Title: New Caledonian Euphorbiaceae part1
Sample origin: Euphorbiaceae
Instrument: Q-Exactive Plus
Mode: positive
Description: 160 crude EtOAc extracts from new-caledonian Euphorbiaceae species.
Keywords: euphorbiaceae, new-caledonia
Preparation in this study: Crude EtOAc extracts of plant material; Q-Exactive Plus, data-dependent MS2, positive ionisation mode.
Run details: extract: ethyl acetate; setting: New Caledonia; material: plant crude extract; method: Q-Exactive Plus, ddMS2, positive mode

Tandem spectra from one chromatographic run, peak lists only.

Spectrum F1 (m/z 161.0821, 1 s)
    54.034;98
    68.050;359
    93.045;530
    95.061;149
    96.045;236
    119.061;192
    120.056;797
    121.064;260
    134.071;177
    161.082;999

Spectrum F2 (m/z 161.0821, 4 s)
    54.035;133
    68.050;353
    79.030;144
    93.045;552
    95.061;212
    96.045;238
    120.056;760
    121.064;241
    134.071;153
    161.082;999

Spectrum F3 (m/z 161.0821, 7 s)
    68.050;356
    79.030;150
    93.045;702
    95.061;199
    96.045;244
    119.061;205
    120.056;795
    121.064;252
    134.071;235
    161.082;999

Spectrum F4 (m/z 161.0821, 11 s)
    68.050;365
    79.029;143
    93.045;688
    95.061;228
    96.045;269
    119.061;217
    120.056;791
    121.064;280
    134.072;169
    161.082;999

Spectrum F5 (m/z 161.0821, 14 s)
    54.035;125
    68.050;321
    93.045;641
    95.061;163
    96.045;217
    119.061;200
    120.056;876
    121.064;231
    134.071;189
    161.082;999

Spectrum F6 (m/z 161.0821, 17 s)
    54.034;128
    68.050;440
    93.045;670
    95.061;241
    96.045;227
    119.060;190
    120.056;888
    121.064;296
    134.072;218
    161.082;999

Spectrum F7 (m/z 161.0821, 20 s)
    54.035;132
    68.050;360
    93.045;671
    95.061;196
    96.045;277
    119.060;165
    120.056;890
    121.064;249
    134.072;199
    161.082;999

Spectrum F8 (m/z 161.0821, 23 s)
    54.034;140
    68.050;341
    93.045;563
    95.061;145
    96.045;252
    119.060;175
    120.056;657
    121.064;235
    134.071;187
    161.082;999

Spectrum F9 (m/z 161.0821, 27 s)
    68.050;300
    79.030;145
    93.045;710
    95.061;217
    96.045;246
    119.060;232
    120.056;754
    121.064;277
    134.071;189
    161.082;999

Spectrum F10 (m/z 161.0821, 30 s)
    54.035;241
    68.050;468
    79.030;190
    93.045;714
    95.061;232
    96.045;276
    119.061;170
    120.056;904
    121.064;259
    161.082;999

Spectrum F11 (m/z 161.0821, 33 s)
    54.035;145
    68.050;366
    93.045;773
    95.061;184
    96.045;236
    119.061;212
    120.056;888
    121.064;333
    134.071;247
    161.082;999

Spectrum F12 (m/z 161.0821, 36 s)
    68.050;368
    79.030;154
    93.045;672
    95.061;188
    96.045;270
    119.061;207
    120.056;836
    121.064;292
    134.071;190
    161.082;999

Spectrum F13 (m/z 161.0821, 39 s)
    54.035;116
    68.050;367
    93.045;619
    95.061;245
    96.045;264
    119.060;171
    120.056;826
    121.064;275
    134.071;154
    161.082;999

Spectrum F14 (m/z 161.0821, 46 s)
    54.034;151
    68.050;323
    93.045;649
    95.061;232
    96.045;319
    119.061;257
    120.056;872
    121.064;358
    134.071;194
    161.082;999

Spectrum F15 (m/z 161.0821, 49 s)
    68.050;345
    79.029;209
    93.045;604
    95.060;146
    96.045;173
    105.070;185
    120.055;779
    121.063;442
    134.071;213
    161.082;999

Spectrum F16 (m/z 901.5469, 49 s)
    499.212;258
    517.223;237
    518.227;59
    527.207;58
    529.222;237
    545.217;999
    546.221;188
    555.201;78
    573.212;271
    605.238;125

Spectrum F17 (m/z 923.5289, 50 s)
    551.205;999
    552.209;154
    569.218;63
    585.210;45
    586.216;36
    595.196;199
    596.202;31
    601.242;49
    627.221;35
    645.232;73

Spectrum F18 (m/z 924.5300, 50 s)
    64.021;178
    551.205;999
    552.209;561
    569.214;72
    585.208;61
    586.213;65
    595.193;170
    596.196;86
    601.239;44
    645.229;68

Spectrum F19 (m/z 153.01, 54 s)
    61.011;276
    63.007;289
    72.938;185
    79.022;556
    101.014;413
    109.011;669
    111.969;156
    122.942;192
    123.008;999
    141.016;158

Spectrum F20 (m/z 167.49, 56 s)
    61.011;215
    62.991;170
    78.014;286
    79.022;538
    90.948;160
    116.909;153
    134.920;999
    150.951;153
    152.930;285
    157.011;338

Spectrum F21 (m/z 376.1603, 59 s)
    85.029;444
    97.029;119
    119.049;245
    135.044;230
    137.060;255
    147.044;999
    149.060;201
    151.076;110
    167.070;443
    179.070;673

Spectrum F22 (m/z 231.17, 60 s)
    55.055;50
    83.050;25
    85.980;114
    96.081;21
    101.060;36
    114.092;999
    115.095;37
    131.118;210
    213.160;115
    214.144;54

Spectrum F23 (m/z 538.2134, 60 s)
    63.897;572
    85.029;583
    97.029;193
    127.039;219
    135.044;173
    137.060;233
    147.044;943
    149.060;201
    167.070;710
    179.070;999

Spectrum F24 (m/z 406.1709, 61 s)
    85.029;307
    97.029;100
    133.028;250
    149.060;201
    165.055;505
    167.070;211
    169.049;137
    177.055;999
    197.081;356
    209.081;335

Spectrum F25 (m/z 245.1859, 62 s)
    69.070;57
    96.081;86
    114.092;999
    132.102;222
    167.954;69
    185.964;110
    227.175;130
    228.159;574
    229.163;47
    245.186;139

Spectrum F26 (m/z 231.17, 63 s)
    55.055;43
    61.011;30
    85.980;74
    96.081;32
    101.060;43
    114.092;999
    115.095;39
    131.118;193
    213.160;144
    214.143;44

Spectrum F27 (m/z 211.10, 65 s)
    98.060;43
    110.060;53
    137.060;999
    138.063;45
    147.044;79
    151.075;53
    166.122;125
    176.107;72
    179.070;45
    194.118;148

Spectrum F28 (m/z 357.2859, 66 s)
    96.081;152
    114.091;889
    131.118;341
    209.165;218
    227.175;999
    244.202;555
    322.250;102
    339.275;123
    340.259;349
    357.286;539

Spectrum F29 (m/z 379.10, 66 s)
    167.070;993
    179.034;106
    207.028;107
    237.054;124
    255.065;157
    265.049;331
    283.060;384
    311.055;999
    331.081;161
    343.081;302

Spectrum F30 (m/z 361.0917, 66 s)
    167.070;93
    237.054;103
    255.065;119
    265.049;212
    282.052;69
    283.060;398
    293.044;108
    311.055;999
    312.060;124
    343.081;487

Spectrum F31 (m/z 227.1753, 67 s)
    69.070;40
    79.055;14
    96.081;262
    97.065;18
    113.108;63
    114.092;195
    115.075;14
    167.003;41
    209.165;100
    227.175;999

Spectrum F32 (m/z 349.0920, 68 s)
    137.060;779
    253.049;319
    267.066;125
    271.060;168
    281.044;999
    282.050;132
    295.060;173
    298.046;151
    301.071;291
    313.070;587

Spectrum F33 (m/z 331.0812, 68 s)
    137.060;67
    253.049;231
    267.065;102
    281.044;999
    282.050;144
    285.075;79
    295.060;171
    298.047;127
    313.070;958
    314.074;83

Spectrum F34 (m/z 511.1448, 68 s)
    137.060;462
    138.063;41
    153.018;125
    281.045;368
    295.062;47
    298.046;40
    301.072;269
    313.070;999
    314.074;64
    421.280;37

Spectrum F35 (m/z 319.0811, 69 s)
    227.070;262
    241.050;99
    243.066;85
    245.081;91
    255.065;509
    269.044;162
    273.076;146
    283.060;155
    286.048;93
    301.071;999

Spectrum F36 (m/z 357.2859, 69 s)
    96.081;147
    114.091;907
    131.118;325
    209.165;253
    227.175;999
    244.202;578
    322.248;108
    339.276;109
    340.259;360
    357.286;482

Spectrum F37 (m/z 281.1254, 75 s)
    109.065;307
    147.044;999
    147.080;340
    150.027;351
    153.018;268
    153.100;895
    161.096;333
    189.090;356
    191.071;222
    207.101;882

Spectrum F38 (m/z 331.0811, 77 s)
    114.091;99
    253.049;232
    267.065;98
    281.044;999
    282.050;140
    285.075;87
    295.060;175
    298.047;141
    313.070;959
    314.075;66

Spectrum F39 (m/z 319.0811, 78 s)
    227.070;277
    241.051;85
    243.065;98
    255.065;491
    269.043;148
    273.077;147
    283.059;170
    286.047;88
    301.071;999
    302.075;104

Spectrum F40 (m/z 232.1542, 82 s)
    55.055;45
    69.070;31
    96.081;50
    101.060;54
    114.091;999
    115.075;31
    115.095;40
    132.102;184
    203.070;37
    214.144;262

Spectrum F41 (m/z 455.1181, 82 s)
    121.911;89
    140.046;169
    153.018;999
    296.738;98

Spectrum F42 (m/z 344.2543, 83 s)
    96.081;45
    114.091;999
    115.095;29
    131.118;179
    214.143;35
    227.175;343
    228.159;128
    244.202;121
    326.244;143
    327.226;111

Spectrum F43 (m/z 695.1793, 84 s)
    63.900;276
    63.970;15
    140.986;16
    184.213;17
    381.117;64
    393.454;16
    469.788;16
    695.179;999

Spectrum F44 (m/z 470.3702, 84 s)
    96.081;226
    114.092;999
    209.165;478
    227.175;894
    244.202;519
    322.249;390
    340.259;446
    357.286;545
    453.344;273
    470.370;568

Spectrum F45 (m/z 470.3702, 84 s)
    96.081;242
    114.092;999
    131.118;200
    209.165;403
    227.175;748
    244.202;406
    322.248;254
    340.258;291
    357.286;342
    470.370;269

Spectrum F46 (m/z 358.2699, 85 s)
    96.081;150
    114.091;999
    132.102;193
    209.165;173
    227.175;403
    228.159;951
    245.186;526
    340.259;185
    341.243;307
    358.270;369

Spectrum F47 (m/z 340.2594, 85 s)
    69.070;152
    96.081;801
    113.108;351
    114.092;921
    209.165;999
    226.191;125
    227.175;547
    228.159;113
    322.249;318
    340.259;667

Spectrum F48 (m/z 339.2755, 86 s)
    69.070;20
    96.081;155
    113.108;49
    114.092;332
    131.118;18
    209.165;128
    226.191;47
    227.175;165
    322.248;38
    339.275;999

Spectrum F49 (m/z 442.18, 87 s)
    95.011;113
    113.021;194
    185.042;198
    201.037;100
    202.045;94
    203.053;90
    204.075;284
    259.079;141
    279.120;171
    442.176;999

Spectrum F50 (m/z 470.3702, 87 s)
    114.091;999
    131.118;212
    209.165;447
    227.175;872
    244.202;427
    322.248;323
    340.259;424
    357.286;492
    453.342;254
    470.370;438

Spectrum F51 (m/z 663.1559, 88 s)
    97.029;52
    127.039;64
    137.060;453
    153.018;867
    171.029;94
    281.044;328
    295.059;60
    301.070;264
    313.070;999
    314.074;91

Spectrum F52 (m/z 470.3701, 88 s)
    96.081;240
    114.092;999
    209.165;460
    227.175;782
    244.202;489
    322.249;281
    340.258;333
    357.286;417
    358.289;211
    470.370;368

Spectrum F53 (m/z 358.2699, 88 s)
    96.081;151
    114.091;999
    132.102;177
    209.165;165
    227.175;345
    228.159;783
    245.186;372
    340.259;169
    341.242;198
    358.270;270

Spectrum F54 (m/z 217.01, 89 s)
    57.034;50
    61.011;115
    69.070;223
    79.055;45
    97.065;109
    115.076;34
    125.060;100
    139.000;54
    143.070;242
    157.011;999

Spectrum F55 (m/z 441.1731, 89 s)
    72.949;23
    95.011;22
    113.021;82
    185.042;49
    201.037;25
    204.076;82
    230.780;23
    259.080;35
    279.120;76
    441.174;999

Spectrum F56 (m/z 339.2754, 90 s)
    69.070;14
    96.081;166
    113.107;70
    114.091;340
    177.055;21
    209.165;164
    226.191;47
    227.175;151
    322.249;53
    339.275;999

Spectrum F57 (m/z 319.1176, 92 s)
    137.060;59
    149.060;400
    151.039;884
    153.018;326
    177.054;999
    187.802;31
    209.059;47
    241.085;180
    273.111;69

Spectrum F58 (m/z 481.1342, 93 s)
    64.082;235
    64.085;43
    69.034;28
    81.034;26
    137.060;131
    149.060;31
    151.038;168
    153.018;999
    166.063;97
    177.055;280

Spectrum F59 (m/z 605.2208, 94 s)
    185.042;53
    257.077;26
    397.125;21
    411.141;120
    427.137;266
    428.141;98
    442.160;168
    443.168;739
    444.172;69
    605.221;999

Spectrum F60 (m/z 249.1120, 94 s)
    129.070;192
    131.085;319
    157.065;183
    159.080;729
    161.096;222
    187.075;518
    189.091;284
    204.078;322
    231.101;206
    249.112;999

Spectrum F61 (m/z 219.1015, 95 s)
    63.930;225
    131.086;257
    141.070;172
    157.065;231
    159.081;370
    174.067;477
    189.091;999
    192.962;220
    201.091;407
    219.101;390

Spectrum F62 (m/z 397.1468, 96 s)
    104.122;51
    188.790;53
    202.927;53
    378.236;999
    379.239;319

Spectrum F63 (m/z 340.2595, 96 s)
    69.070;65
    96.081;409
    113.107;174
    114.091;520
    209.165;999
    226.191;152
    227.175;426
    322.249;817
    323.253;82
    340.259;539

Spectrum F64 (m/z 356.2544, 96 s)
    85.065;128
    96.081;75
    113.060;106
    113.108;27
    114.091;999
    131.118;121
    190.123;57
    208.133;200
    227.175;133
    244.202;58

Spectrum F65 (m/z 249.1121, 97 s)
    129.070;215
    131.085;390
    159.080;830
    161.096;272
    171.080;214
    187.075;613
    189.091;308
    204.078;377
    231.101;268
    249.112;999

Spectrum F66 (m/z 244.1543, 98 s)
    85.065;741
    113.060;416
    114.092;999
    115.095;30
    132.102;163

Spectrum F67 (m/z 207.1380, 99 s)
    95.086;999
    107.086;236
    119.086;307
    121.101;231
    123.081;743
    149.096;635
    161.060;267
    161.132;260
    189.127;286
    207.138;331

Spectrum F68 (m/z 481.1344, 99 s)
    69.034;44
    85.029;60
    109.029;51
    114.092;63
    121.029;255
    127.039;70
    149.060;243
    153.018;999
    167.070;330
    171.029;143

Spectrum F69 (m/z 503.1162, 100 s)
    153.017;19
    189.057;19
    292.138;20
    503.116;999

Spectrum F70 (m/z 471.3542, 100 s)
    114.091;999
    209.165;446
    227.175;573
    228.159;884
    245.186;530
    322.249;338
    341.243;440
    358.270;616
    453.343;360
    471.354;586

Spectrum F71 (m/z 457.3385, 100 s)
    96.081;118
    114.091;999
    131.118;125
    209.165;75
    227.175;401
    228.159;176
    244.202;162
    327.228;79
    340.259;138
    439.328;155

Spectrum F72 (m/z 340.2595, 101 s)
    69.070;155
    96.081;759
    113.108;333
    114.091;839
    209.165;999
    226.191;123
    227.175;472
    228.159;105
    322.249;298
    340.259;591

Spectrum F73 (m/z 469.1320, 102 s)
    63.952;70
    73.029;30
    175.036;129
    185.042;42
    229.068;88
    317.084;861
    318.088;60
    337.089;132
    437.108;35
    469.131;999

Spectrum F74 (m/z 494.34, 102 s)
    63.903;155
    153.019;13
    267.168;19
    279.109;12
    362.243;19
    379.268;230
    380.272;128
    381.268;16
    477.304;22
    494.341;999

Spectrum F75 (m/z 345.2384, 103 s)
    96.081;66
    114.092;999
    115.075;33
    132.102;163
    137.060;98
    227.175;80
    228.159;614
    229.163;37
    245.186;170
    327.228;248

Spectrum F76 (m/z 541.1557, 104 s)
    73.029;197
    81.034;46
    97.029;44
    127.039;45
    140.047;66
    153.018;999
    155.070;610
    181.049;246
    209.081;151
    227.092;259

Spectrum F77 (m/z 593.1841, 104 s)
    148.013;41
    192.003;404
    204.076;94
    309.058;53
    337.052;286
    353.048;50
    355.064;79
    395.097;40
    411.087;71
    593.184;999

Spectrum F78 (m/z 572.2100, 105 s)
    85.029;37
    109.029;32
    127.039;93
    133.065;155
    137.060;223
    153.018;999
    154.022;106
    165.091;127
    171.029;119
    227.054;37

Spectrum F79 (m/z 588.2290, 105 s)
    85.029;27
    97.029;23
    109.028;60
    127.039;73
    133.065;127
    137.060;162
    153.018;999
    165.091;115
    171.029;160
    297.061;28

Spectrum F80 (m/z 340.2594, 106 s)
    69.070;28
    96.081;175
    113.107;34
    114.091;264
    132.102;9
    209.165;69
    227.175;59
    228.159;159
    322.246;9
    340.259;999

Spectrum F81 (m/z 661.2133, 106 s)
    85.029;59
    137.060;199
    153.018;541
    205.046;61
    281.044;433
    289.070;109
    295.061;60
    301.070;503
    313.070;999
    314.073;111

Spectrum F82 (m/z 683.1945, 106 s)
    153.018;43
    189.100;44
    228.079;44
    335.051;65
    353.064;41
    353.118;71
    485.104;217
    515.118;59
    539.150;78
    683.194;999

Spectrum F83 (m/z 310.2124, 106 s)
    64.060;61
    64.064;70
    84.045;180
    96.045;151
    114.091;433
    131.118;132
    152.107;845
    162.091;312
    179.118;125
    180.102;999

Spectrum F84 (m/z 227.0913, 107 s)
    93.070;84
    114.092;63
    121.065;840
    140.047;146
    149.060;313
    155.070;110
    159.055;64
    177.054;999
    178.058;75
    181.086;460

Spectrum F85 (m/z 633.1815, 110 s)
    127.039;49
    149.060;156
    151.039;517
    153.018;708
    171.029;72
    177.055;999
    178.058;51
    241.085;81
    273.112;140
    301.107;50

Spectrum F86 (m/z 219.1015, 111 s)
    129.070;137
    131.086;285
    141.070;170
    157.065;186
    159.081;279
    169.065;137
    174.068;466
    189.091;999
    201.091;384
    219.102;393

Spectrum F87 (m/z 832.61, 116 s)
    831.604;999
    832.606;867

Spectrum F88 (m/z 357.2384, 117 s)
    85.065;224
    96.081;90
    113.060;146
    114.091;999
    132.102;111
    190.122;63
    208.133;195
    227.175;76
    228.159;212
    245.186;70

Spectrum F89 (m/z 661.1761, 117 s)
    81.034;36
    109.029;37
    125.060;49
    137.060;247
    151.039;999
    169.049;119
    281.044;154
    295.081;37
    301.071;111
    313.070;460

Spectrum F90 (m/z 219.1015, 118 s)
    129.070;141
    131.086;262
    141.070;152
    157.065;169
    159.080;277
    174.067;409
    175.075;134
    189.091;999
    201.091;380
    219.101;395

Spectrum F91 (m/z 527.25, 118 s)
    85.029;43
    95.086;46
    107.086;26
    109.029;26
    121.102;95
    127.039;68
    153.018;999
    154.022;53
    171.029;110
    177.164;233

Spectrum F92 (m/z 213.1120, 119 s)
    63.970;142
    88.076;158
    107.049;455
    135.080;160
    153.018;68
    153.054;42
    163.075;261
    167.070;999
    168.074;77
    195.101;107

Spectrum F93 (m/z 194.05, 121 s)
    107.049;35
    133.028;968
    134.032;142
    137.060;182
    149.060;117
    165.054;182
    177.055;37
    178.026;407
    179.029;60
    194.053;999

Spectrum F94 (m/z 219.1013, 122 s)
    131.085;263
    141.070;169
    157.065;198
    159.080;298
    169.064;149
    174.067;494
    175.075;158
    189.091;999
    201.091;416
    219.101;586

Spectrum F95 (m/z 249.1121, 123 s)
    129.070;215
    131.086;356
    157.065;170
    159.080;769
    161.096;244
    187.075;554
    189.091;298
    204.078;333
    231.102;226
    249.112;999

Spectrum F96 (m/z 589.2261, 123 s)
    56.994;13
    83.083;14
    279.156;15
    338.355;15
    341.101;15
    397.127;116
    443.168;95
    444.172;18
    574.201;59
    589.226;999

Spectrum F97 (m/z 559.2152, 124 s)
    122.000;25
    133.039;33
    167.069;34
    181.864;28
    223.213;27
    249.112;38
    413.155;37
    544.185;38
    559.215;999

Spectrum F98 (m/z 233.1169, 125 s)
    141.070;172
    145.065;414
    145.101;159
    158.073;290
    169.065;185
    173.096;613
    192.078;345
    201.091;809
    205.086;160
    233.117;999

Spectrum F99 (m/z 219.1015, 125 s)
    129.070;158
    131.085;302
    141.070;174
    157.065;193
    159.080;333
    169.064;136
    174.067;480
    189.091;999
    201.091;405
    219.101;447

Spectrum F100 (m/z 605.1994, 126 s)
    62.005;772
    108.881;784
    211.812;999
